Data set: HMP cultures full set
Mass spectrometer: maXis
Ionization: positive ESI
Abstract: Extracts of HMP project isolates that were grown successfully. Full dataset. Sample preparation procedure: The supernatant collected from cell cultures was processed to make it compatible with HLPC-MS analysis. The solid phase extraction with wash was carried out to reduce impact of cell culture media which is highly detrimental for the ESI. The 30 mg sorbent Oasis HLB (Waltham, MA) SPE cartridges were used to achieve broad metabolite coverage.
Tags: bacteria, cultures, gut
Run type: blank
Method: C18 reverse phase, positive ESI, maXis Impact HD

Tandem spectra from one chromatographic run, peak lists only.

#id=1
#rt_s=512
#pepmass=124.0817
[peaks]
- 124.0818 <100>
- 106.0621 <12>
- 116.9673 <8>
- 95.0828 <8>
- 84.0370 <4>

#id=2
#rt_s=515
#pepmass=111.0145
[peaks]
- 97.0035 <100>
- 106.0083 <42>
- 87.9964 <39>
- 97.9957 <14>
- 111.0140 <14>
- 86.9951 <14>
- 109.0115 <14>

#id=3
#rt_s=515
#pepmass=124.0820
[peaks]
- 124.0817 <100>
- 106.0659 <13>
- 116.9666 <4>

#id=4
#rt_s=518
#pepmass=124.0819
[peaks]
- 124.0816 <100>
- 83.0524 <6>
- 106.0686 <3>

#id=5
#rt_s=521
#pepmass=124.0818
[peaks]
- 124.0805 <100>
- 106.0679 <13>
- 112.0319 <5>

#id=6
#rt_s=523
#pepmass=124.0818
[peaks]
- 124.0829 <100>
- 83.0512 <10>
- 107.0709 <6>
- 116.9704 <6>
- 106.0646 <5>
- 105.0618 <4>

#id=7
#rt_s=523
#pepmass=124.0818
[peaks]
- 124.0825 <100>
- 106.0662 <14>
- 107.0559 <7>

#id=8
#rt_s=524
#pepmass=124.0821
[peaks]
- 124.0826 <100>
- 105.0627 <5>
- 83.0555 <5>
- 82.9295 <5>
- 106.0782 <3>

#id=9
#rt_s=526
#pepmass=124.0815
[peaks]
- 124.0813 <100>
- 106.0677 <10>
- 79.0468 <4>
- 83.0544 <3>
- 104.0522 <2>

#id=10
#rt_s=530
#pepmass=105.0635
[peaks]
- 105.0629 <100>
- 103.0451 <19>

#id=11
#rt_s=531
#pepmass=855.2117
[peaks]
- 855.2104 <100>
- 372.1053 <17>
- 355.0704 <15>
- 371.1040 <15>
- 373.1030 <14>
- 299.0613 <13>
- 356.0748 <11>
- 431.0918 <9>
- 447.1158 <9>
- 225.0440 <8>
- 223.0592 <8>
- 430.0884 <7>
- 446.1241 <7>
- 359.0361 <6>

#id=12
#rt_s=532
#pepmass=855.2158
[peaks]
- 855.2153 <100>
- 371.1035 <19>
- 372.1033 <17>
- 355.0733 <13>
- 373.0996 <11>
- 225.0439 <8>
- 356.0728 <8>
- 299.0624 <8>
- 300.0643 <8>
- 285.0107 <7>
- 445.1199 <7>
- 301.0568 <7>
- 223.0646 <5>
- 207.0296 <4>
